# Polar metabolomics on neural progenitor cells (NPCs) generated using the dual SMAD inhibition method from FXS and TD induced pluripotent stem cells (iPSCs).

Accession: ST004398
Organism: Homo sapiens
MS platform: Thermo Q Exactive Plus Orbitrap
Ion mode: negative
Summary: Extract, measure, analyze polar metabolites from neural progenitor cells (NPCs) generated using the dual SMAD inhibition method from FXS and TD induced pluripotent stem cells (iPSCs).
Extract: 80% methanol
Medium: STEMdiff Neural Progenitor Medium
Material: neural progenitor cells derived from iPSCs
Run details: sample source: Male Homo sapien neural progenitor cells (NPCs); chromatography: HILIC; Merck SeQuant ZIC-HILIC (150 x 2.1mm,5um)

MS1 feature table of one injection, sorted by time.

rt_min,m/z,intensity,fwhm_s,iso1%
0.11,117.020,4.0e5,6,-
0.25,81.044,1.2e6,7,-
0.25,138.066,7.8e5,7,-
0.25,100.998,6.9e5,6,-
0.25,117.020,4.0e5,7,-
0.32,107.043,1.3e6,6,-
0.32,138.066,8.8e5,6,-
0.40,117.019,2.4e5,6,-
0.49,117.020,2.3e5,7,-
0.52,136.050,1.3e6,13,-
0.52,86.023,9.6e5,16,-
0.59,117.019,4.9e5,7,-
0.59,106.043,1.9e5,9,-
0.59,106.036,1.8e5,20,-
0.59,197.057,1.6e5,4,-
0.61,111.055,8.4e5,29,-
0.61,134.046,2.3e5,43,-
0.64,107.049,2.6e5,23,-
0.76,117.020,5.0e5,6,-
0.76,76.003,4.2e5,9,-
0.76,97.003,3.9e5,9,-
0.76,115.014,3.7e5,9,-
0.76,76.987,3.3e5,9,-
0.76,169.051,3.3e5,10,-
0.76,118.003,2.4e5,7,-
0.76,109.003,2.4e5,9,-
0.76,188.082,1.5e5,7,-
0.76,217.084,1.5e5,9,-
0.76,164.057,1.5e5,12,-
0.76,127.014,1.5e5,10,-
0.76,206.068,1.5e5,7,-
0.78,100.998,6.4e5,6,-
0.78,85.003,1.6e5,6,-
0.80,117.020,3.0e5,4,-
0.92,215.057,2.2e5,7,-
0.95,160.051,1.4e6,6,-
0.95,116.024,1.4e6,6,-
0.95,202.073,1.4e6,6,-
0.95,119.024,1.3e6,6,-
0.95,150.030,1.2e6,6,-
0.95,138.030,1.2e6,6,-
0.95,158.046,1.2e6,6,-
0.95,213.089,1.2e6,6,12
0.95,117.020,1.2e6,6,-
0.95,94.003,1.2e6,6,-
0.95,190.073,1.2e6,6,-
0.95,135.030,1.1e6,6,-
0.95,216.089,1.1e6,6,-
0.95,184.062,1.1e6,6,-
0.95,210.078,1.1e6,6,-
0.95,225.089,1.1e6,5,-
0.95,120.019,1.0e6,6,-
0.95,100.998,1.0e6,6,-
0.95,214.073,9.9e5,6,-
0.95,191.057,9.6e5,6,-
0.95,185.082,9.3e5,6,-
0.95,188.057,9.0e5,6,-
0.95,147.030,8.8e5,6,-
0.95,200.094,8.7e5,7,-
0.95,174.078,8.3e5,6,-
0.95,201.078,8.2e5,6,-
0.95,89.013,8.2e5,6,-
0.95,162.078,8.2e5,6,-
0.95,183.067,7.9e5,6,-
0.95,159.030,7.7e5,6,-
0.95,196.062,7.7e5,6,-
0.95,212.094,7.5e5,7,-
0.95,179.057,7.3e5,6,-
0.95,228.089,7.3e5,7,-
0.95,156.056,6.9e5,6,-
0.95,158.035,6.9e5,6,-
0.95,158.071,6.8e5,6,-
0.95,204.088,6.7e5,6,-
0.95,155.035,6.7e5,6,-
0.95,97.003,6.5e5,6,-
0.95,200.057,6.4e5,7,-
0.95,205.073,6.4e5,6,-
0.95,135.019,6.4e5,6,-
0.95,98.035,6.3e5,6,-
0.95,174.066,6.2e5,7,-
0.95,203.093,6.2e5,7,-
0.95,137.046,6.2e5,6,-
0.95,177.041,6.1e5,6,-
0.95,193.072,6.0e5,6,-
0.95,176.046,6.0e5,6,-
0.95,115.014,6.0e5,6,-
0.95,176.057,5.7e5,6,-
0.95,176.082,5.6e5,6,-
0.95,199.073,5.6e5,6,-
0.95,169.051,5.5e5,6,-
0.95,211.073,5.5e5,7,-
0.95,151.061,5.5e5,7,-
0.95,203.057,5.4e5,6,-
0.95,188.093,5.4e5,6,-
0.95,142.040,5.4e5,6,-
0.95,199.062,5.3e5,6,-
0.95,237.089,5.1e5,6,-
0.95,76.003,5.1e5,6,-
0.95,143.035,5.1e5,6,-
0.95,243.100,5.0e5,6,-
0.95,218.068,4.9e5,6,-
0.95,218.104,4.8e5,6,-
0.95,229.084,4.8e5,5,-
0.95,230.104,4.7e5,6,-
0.95,117.045,4.7e5,6,-
0.95,94.040,4.6e5,6,-
0.95,185.046,4.6e5,7,-
0.95,76.987,4.6e5,6,-
0.95,100.003,4.6e5,6,-
0.95,149.035,4.5e5,6,-
0.95,165.041,4.3e5,6,-
0.95,109.003,4.3e5,6,-
0.95,239.105,4.3e5,6,-
0.95,241.084,4.3e5,6,-
0.95,187.073,4.2e5,6,-
0.95,84.019,4.2e5,6,-
0.95,146.046,4.2e5,6,-
0.95,119.035,4.2e5,6,-
0.95,189.041,4.1e5,6,-
0.95,115.029,4.1e5,6,-
0.95,172.051,4.0e5,6,-
0.95,154.061,4.0e5,7,-
0.95,232.084,4.0e5,6,-
0.95,224.094,3.9e5,5,-
0.95,108.032,3.8e5,6,-
0.95,212.057,3.8e5,6,-
0.95,182.046,3.8e5,6,-
0.95,144.019,3.8e5,6,-
0.95,201.089,3.8e5,7,-
0.95,124.014,3.8e5,6,-
0.95,170.046,3.8e5,6,-
0.95,230.068,3.7e5,6,-
0.95,226.073,3.6e5,6,-
0.95,242.105,3.6e5,6,-
0.95,126.030,3.6e5,6,-
0.95,190.061,3.5e5,6,-
0.95,178.072,3.5e5,6,-
0.95,207.088,3.4e5,6,-
0.95,217.073,3.3e5,6,-
0.95,244.084,3.3e5,5,-
0.95,227.105,3.2e5,6,-
0.95,251.105,3.1e5,7,-
0.95,197.083,3.1e5,6,-
0.95,168.040,3.1e5,6,-
0.95,223.073,3.1e5,6,-
0.95,151.070,3.0e5,6,-
0.95,85.003,3.0e5,6,-
0.95,219.088,3.0e5,6,-
0.95,253.084,2.9e5,5,-
0.95,220.083,2.9e5,4,-
0.95,164.057,2.8e5,4,-
0.95,217.084,2.8e5,6,-
0.95,215.068,2.8e5,7,-
0.95,189.089,2.6e5,4,-
0.95,206.068,2.6e5,6,-
0.95,216.052,2.6e5,6,-
0.95,240.089,2.6e5,7,-
0.95,119.048,2.5e5,6,-
0.95,226.109,2.5e5,4,-
0.95,182.056,2.5e5,4,-
0.95,269.116,2.4e5,6,-
0.95,139.014,2.4e5,6,-
0.95,267.100,2.4e5,6,-
0.95,257.116,2.4e5,7,-
0.95,187.098,2.3e5,7,-
0.95,231.100,2.3e5,4,-
0.95,103.029,2.3e5,4,-
0.95,192.077,2.3e5,4,-
0.95,180.041,2.3e5,6,-
0.95,174.041,2.3e5,6,-
0.95,213.078,2.3e5,7,-
0.95,195.052,2.3e5,6,-
0.95,204.052,2.3e5,4,-
0.95,227.068,2.2e5,5,-
0.95,246.100,2.2e5,5,-
0.95,168.077,2.2e5,6,-
0.95,170.071,2.2e5,6,-
0.95,214.109,2.2e5,7,-
0.95,197.057,2.2e5,6,-
0.95,192.088,2.1e5,6,-
0.95,234.099,2.1e5,4,-
0.95,249.089,2.1e5,6,-
0.95,194.056,2.0e5,4,-
0.95,127.014,2.0e5,6,-
0.95,241.121,2.0e5,4,-
0.95,167.045,2.0e5,4,-
0.95,181.051,2.0e5,6,-
0.95,221.068,2.0e5,4,-
0.95,153.066,2.0e5,7,-
0.95,215.105,2.0e5,4,-
0.95,176.093,1.9e5,4,-
0.95,181.072,1.9e5,6,-
0.95,153.041,1.8e5,4,-
0.95,129.045,1.8e5,6,-
0.95,179.093,1.8e5,6,-
0.95,258.100,1.8e5,4,-
0.95,112.003,1.8e5,7,-
0.95,226.084,1.8e5,5,-
0.95,154.025,1.7e5,7,-
0.95,259.095,1.7e5,6,-
